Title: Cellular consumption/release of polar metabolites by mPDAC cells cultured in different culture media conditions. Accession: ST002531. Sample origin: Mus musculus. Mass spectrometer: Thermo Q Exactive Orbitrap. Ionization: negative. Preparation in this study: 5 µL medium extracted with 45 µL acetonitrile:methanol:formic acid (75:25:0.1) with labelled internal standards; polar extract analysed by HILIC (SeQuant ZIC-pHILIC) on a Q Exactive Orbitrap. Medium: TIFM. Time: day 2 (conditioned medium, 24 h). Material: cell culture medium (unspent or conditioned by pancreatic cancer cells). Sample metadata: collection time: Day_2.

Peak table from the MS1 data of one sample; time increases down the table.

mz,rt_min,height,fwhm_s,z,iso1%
150.964,7.40,2.9e4,23,-,-
108.008,7.40,2.8e4,31,-,-
152.979,7.40,2.7e4,12,-,-
84.012,7.40,2.4e4,13,-,-
149.048,7.42,1.9e5,8,-,-
119.036,7.42,1.5e5,11,-,-
317.998,7.42,1.4e5,7,1,19
88.005,7.42,1.2e5,28,-,-
126.021,7.42,7.8e4,7,-,-
323.015,7.42,6.5e4,8,-,-
320.014,7.42,5.3e4,8,-,-
278.932,7.42,4.9e4,13,-,-
219.965,7.42,4.9e4,11,-,-
176.004,7.42,4.2e4,7,-,-
326.911,7.42,3.2e4,22,-,-
159.060,7.42,3.2e4,8,-,-
200.954,7.42,2.4e4,11,-,-
114.020,7.42,2.4e4,13,-,-
91.031,7.42,2.1e4,11,-,-
404.889,7.42,2.1e4,13,-,-
115.004,7.42,2.0e4,12,-,-
178.967,7.42,2.0e4,26,-,-
137.037,7.44,9.9e4,10,-,-
150.043,7.44,3.0e4,12,-,-
380.908,7.44,2.5e4,69,-,-
179.078,7.44,2.1e4,5,-,-
197.105,7.46,2.1e5,22,-,-
189.042,7.46,4.1e4,8,-,-
553.768,7.46,2.1e4,10,-,-
313.934,7.48,8.9e4,38,-,-
124.992,7.48,8.6e4,10,-,-
332.862,7.48,2.9e4,20,-,-
252.094,7.48,2.7e4,14,-,-
338.898,7.48,2.2e4,32,-,-
209.936,7.48,2.0e4,17,-,-
252.886,7.50,1.2e5,42,-,-
350.863,7.50,1.1e5,36,1,23
117.930,7.50,7.1e4,124,-,-
127.949,7.50,3.9e4,13,-,-
102.020,7.50,3.8e4,12,-,-
